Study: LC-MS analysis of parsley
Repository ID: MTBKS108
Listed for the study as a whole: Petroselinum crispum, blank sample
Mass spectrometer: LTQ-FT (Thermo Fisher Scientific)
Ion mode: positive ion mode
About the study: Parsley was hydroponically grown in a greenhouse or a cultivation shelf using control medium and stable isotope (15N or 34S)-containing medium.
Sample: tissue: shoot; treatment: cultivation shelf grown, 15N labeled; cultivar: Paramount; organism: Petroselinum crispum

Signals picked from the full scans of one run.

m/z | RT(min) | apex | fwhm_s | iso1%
1053.278 | 37.43 | 9.2e4 | 11 | 35
821.346 | 37.43 | 6.7e4 | 11 | -
693.260 | 37.43 | 4.1e4 | 11 | 23
895.326 | 37.43 | 1.9e4 | 15 | 35
683.219 | 37.43 | 1.8e4 | 11 | 36
465.235 | 37.46 | 2.1e4 | 25 | 16
354.177 | 37.46 | 1.7e4 | 20 | 13
793.314 | 37.46 | 1.5e4 | 13 | 25
482.262 | 37.50 | 8.7e4 | 25 | 14
875.358 | 37.50 | 6.4e4 | 11 | 27
698.150 | 37.50 | 2.2e4 | 20 | 34
449.110 | 37.50 | 1.8e4 | 18 | 16
309.192 | 37.54 | 1.1e5 | 9 | 7
315.104 | 37.54 | 3.3e4 | 13 | 12
564.305 | 37.54 | 3.0e4 | 13 | 19
447.225 | 37.54 | 2.0e4 | 16 | 17
755.334 | 37.57 | 3.2e4 | 11 | 26
453.191 | 37.61 | 6.5e4 | 13 | 12
486.294 | 37.61 | 4.5e4 | 11 | 11
478.195 | 37.61 | 3.0e4 | 20 | 11
479.192 | 37.61 | 2.7e4 | 14 | 12
573.279 | 37.61 | 2.3e4 | 11 | 20
627.196 | 37.65 | 2.9e4 | 11 | 18
454.231 | 37.65 | 2.7e4 | 18 | -
475.160 | 37.65 | 1.7e4 | 14 | 10
412.220 | 37.73 | 7.5e4 | 14 | 9
456.210 | 37.73 | 4.8e4 | 12 | 8
611.164 | 37.73 | 4.4e4 | 12 | 12
427.126 | 37.73 | 3.4e4 | 25 | 14
344.135 | 37.77 | 5.6e4 | 18 | 9
341.140 | 37.77 | 1.8e4 | 9 | 20
673.288 | 37.77 | 1.5e4 | 12 | 25
376.235 | 37.88 | 1.6e4 | 27 | 16
452.216 | 37.92 | 4.1e4 | 16 | 14
480.247 | 37.92 | 3.4e4 | 18 | 15
765.136 | 37.92 | 2.7e4 | 18 | 31
479.122 | 37.95 | 3.8e4 | 20 | 26
1453.358 | 37.95 | 2.4e4 | 16 | 63
381.136 | 37.99 | 2.4e4 | 13 | 16
503.195 | 37.99 | 1.5e4 | 27 | 23
341.140 | 38.02 | 3.8e4 | 13 | 17
577.173 | 38.02 | 1.6e4 | 27 | 28
434.277 | 38.06 | 1.1e5 | 13 | 13
209.154 | 38.06 | 2.3e4 | 13 | -
389.219 | 38.10 | 6.4e4 | 18 | 12
701.271 | 38.10 | 2.1e4 | 18 | 21
427.175 | 38.10 | 1.9e4 | 15 | 14
484.278 | 38.10 | 1.6e4 | 18 | 18
698.169 | 38.13 | 8.0e4 | 18 | -
382.209 | 38.13 | 2.1e4 | 22 | 13
486.293 | 38.17 | 1.2e5 | 18 | 13
441.224 | 38.17 | 3.3e4 | 20 | 25
829.209 | 38.17 | 3.0e4 | 13 | 24
494.147 | 38.17 | 2.6e4 | 15 | 11
479.191 | 38.21 | 1.2e5 | 17 | 10
741.207 | 38.21 | 9.5e4 | 11 | 27
463.217 | 38.21 | 3.1e4 | 13 | 12
573.278 | 38.21 | 2.9e4 | 13 | 17
898.493 | 38.21 | 1.6e4 | 13 | -
881.466 | 38.21 | 1.5e4 | 13 | 36
485.225 | 38.25 | 9.6e4 | 15 | 11
355.099 | 38.25 | 2.5e4 | 15 | -
482.262 | 38.25 | 1.9e4 | 13 | 19
549.127 | 38.28 | 1.2e5 | 17 | 16
595.169 | 38.28 | 4.2e4 | 15 | 19
485.168 | 38.28 | 1.7e4 | 19 | -
354.177 | 38.28 | 1.6e4 | 19 | -
283.119 | 38.28 | 1.5e4 | 22 | -
450.199 | 38.28 | 1.4e4 | 15 | -
350.218 | 38.32 | 1.5e4 | 11 | -
451.126 | 38.35 | 1.9e4 | 19 | 22
205.054 | 38.42 | 1.8e4 | 27 | -
346.151 | 38.46 | 4.4e4 | 20 | 12
371.149 | 38.46 | 2.5e4 | 13 | -
521.263 | 38.46 | 1.9e4 | 15 | 16
350.219 | 38.50 | 8.9e4 | 16 | 9
561.222 | 38.50 | 3.2e4 | 16 | 16
315.182 | 38.50 | 2.5e4 | 13 | 12
665.379 | 38.50 | 2.0e4 | 11 | 32
327.135 | 38.53 | 5.1e4 | 14 | 9
451.160 | 38.57 | 1.0e5 | 14 | 10
435.186 | 38.57 | 1.8e4 | 14 | 13
526.252 | 38.57 | 1.5e4 | 38 | -
458.262 | 38.61 | 1.1e5 | 14 | 10
539.176 | 38.61 | 4.7e4 | 14 | 11
523.202 | 38.61 | 2.7e4 | 16 | 15
518.247 | 38.65 | 9.7e4 | 16 | -
501.220 | 38.65 | 5.5e4 | 16 | 14
997.305 | 38.65 | 1.8e4 | 14 | 40
207.138 | 38.65 | 1.7e4 | 7 | -
547.200 | 38.69 | 4.3e4 | 11 | 15
521.205 | 38.69 | 4.2e4 | 18 | -
225.149 | 38.76 | 2.5e4 | 11 | -
811.357 | 38.76 | 1.6e4 | 11 | 27
425.159 | 38.80 | 9.4e4 | 16 | 13
519.246 | 38.80 | 6.8e4 | 14 | 17
207.139 | 38.80 | 5.9e4 | 14 | 8
790.428 | 38.80 | 5.2e4 | 14 | 26
369.192 | 38.80 | 5.1e4 | 16 | 10
786.418 | 38.80 | 2.1e4 | 14 | 30
409.185 | 38.80 | 1.9e4 | 16 | 13
428.251 | 38.80 | 1.4e4 | 18 | -
550.179 | 38.84 | 6.6e4 | 23 | 12
425.094 | 38.84 | 3.2e4 | 26 | 8
859.221 | 38.84 | 2.5e4 | 16 | 29
421.149 | 38.84 | 1.7e4 | 18 | -
463.220 | 38.88 | 7.7e4 | 11 | 11
613.253 | 38.88 | 7.1e4 | 14 | 18
813.214 | 38.88 | 5.4e4 | 14 | 21
480.246 | 38.88 | 3.8e4 | 18 | 12
445.209 | 38.88 | 1.9e4 | 16 | 20
489.212 | 38.88 | 1.8e4 | 14 | 24
508.278 | 38.88 | 1.7e4 | 16 | 14
509.226 | 38.88 | 1.6e4 | 18 | 20
595.242 | 38.88 | 1.6e4 | 16 | 20
681.170 | 38.91 | 3.4e4 | 14 | 19
631.264 | 38.91 | 2.8e4 | 14 | 17
479.215 | 38.91 | 1.5e4 | 21 | 20
389.218 | 38.95 | 4.1e4 | 12 | -
485.194 | 38.95 | 2.2e4 | 26 | 15
500.244 | 39.03 | 1.3e5 | 47 | -
565.121 | 39.03 | 8.0e4 | 14 | 14
625.180 | 39.03 | 2.6e4 | 12 | 15
516.267 | 39.07 | 4.0e4 | 29 | 12
727.147 | 39.07 | 1.8e4 | 17 | 30
497.261 | 39.07 | 1.6e4 | 12 | 14
549.126 | 39.11 | 8.7e4 | 17 | 17
518.202 | 39.15 | 4.0e4 | 19 | -
340.161 | 39.19 | 5.1e4 | 22 | 7
501.145 | 39.19 | 1.7e4 | 19 | -
679.226 | 39.23 | 1.1e5 | 22 | 26
341.101 | 39.23 | 1.8e4 | 29 | 10
416.251 | 39.27 | 4.1e4 | 14 | 12
444.282 | 39.27 | 3.6e4 | 14 | 11
502.166 | 39.27 | 2.6e4 | 33 | -
522.221 | 39.27 | 2.4e4 | 17 | 12
521.217 | 39.27 | 2.3e4 | 14 | -
427.089 | 39.31 | 3.5e4 | 14 | -
431.157 | 39.31 | 2.0e4 | 19 | 12
511.241 | 39.35 | 7.4e4 | 17 | 12
406.245 | 39.35 | 4.9e4 | 14 | 11
434.276 | 39.35 | 4.7e4 | 14 | 11
227.165 | 39.35 | 2.8e4 | 10 | 7
485.131 | 39.35 | 2.7e4 | 22 | 16
565.122 | 39.43 | 9.1e4 | 14 | 13
729.182 | 39.43 | 3.1e4 | 14 | -
465.235 | 39.51 | 8.6e4 | 16 | 14
447.224 | 39.51 | 6.5e4 | 14 | 11
503.190 | 39.51 | 5.8e4 | 14 | 9
510.293 | 39.51 | 3.7e4 | 14 | 14
631.263 | 39.51 | 3.7e4 | 16 | 18
588.253 | 39.51 | 3.1e4 | 23 | 13
613.252 | 39.51 | 1.8e4 | 16 | 23
487.217 | 39.51 | 1.8e4 | 14 | 14
432.261 | 39.51 | 1.4e4 | 14 | 11
400.219 | 39.55 | 1.3e5 | 14 | 10
526.231 | 39.55 | 2.2e4 | 16 | 18
295.103 | 39.55 | 1.5e4 | 16 | -
449.282 | 39.59 | 5.6e4 | 11 | 11
463.189 | 39.59 | 2.0e4 | 9 | 47
309.192 | 39.63 | 3.9e4 | 30 | 9
430.266 | 39.63 | 2.3e4 | 30 | 15
458.298 | 39.66 | 2.8e4 | 26 | 9
452.194 | 39.66 | 2.7e4 | 16 | 48
453.179 | 39.70 | 3.0e4 | 16 | 24
813.213 | 39.70 | 2.8e4 | 16 | 32
404.120 | 39.70 | 2.4e4 | 24 | 11
516.267 | 39.74 | 3.1e4 | 14 | 15
390.141 | 39.74 | 1.6e4 | 23 | -
621.184 | 39.78 | 7.0e4 | 14 | 18
384.224 | 39.78 | 4.8e4 | 14 | 11
433.172 | 39.78 | 2.2e4 | 17 | 12
395.099 | 39.82 | 3.1e4 | 21 | -
420.188 | 39.82 | 1.9e4 | 14 | 16
521.189 | 39.86 | 3.6e4 | 19 | 16
425.094 | 39.86 | 1.5e4 | 37 | -
434.204 | 39.90 | 2.2e4 | 10 | -
556.242 | 39.90 | 1.5e4 | 17 | 47
503.192 | 39.94 | 3.4e4 | 17 | -
521.204 | 39.94 | 1.7e4 | 21 | 16
425.146 | 39.94 | 1.5e4 | 19 | 12
441.235 | 39.98 | 6.2e4 | 14 | 12
757.224 | 39.98 | 3.1e4 | 12 | 21
510.293 | 39.98 | 2.2e4 | 14 | 14
447.225 | 39.98 | 1.8e4 | 14 | -
434.277 | 40.02 | 3.0e4 | 14 | 12
434.204 | 40.02 | 2.6e4 | 9 | 12
861.438 | 40.06 | 2.1e4 | 12 | 31
836.078 | 40.06 | 1.6e4 | 16 | 79
380.193 | 40.10 | 6.5e4 | 14 | 8
345.156 | 40.10 | 5.2e4 | 16 | 11
348.203 | 40.13 | 1.7e4 | 14 | -
376.234 | 40.13 | 1.4e4 | 14 | 17
432.188 | 40.17 | 6.7e4 | 16 | 13
447.115 | 40.17 | 4.4e4 | 23 | 11
633.279 | 40.21 | 1.5e4 | 14 | 22
707.235 | 40.25 | 4.3e4 | 9 | 21
646.295 | 40.25 | 4.0e4 | 14 | 13
387.203 | 40.25 | 2.6e4 | 14 | 11
357.119 | 40.29 | 1.9e4 | 14 | -
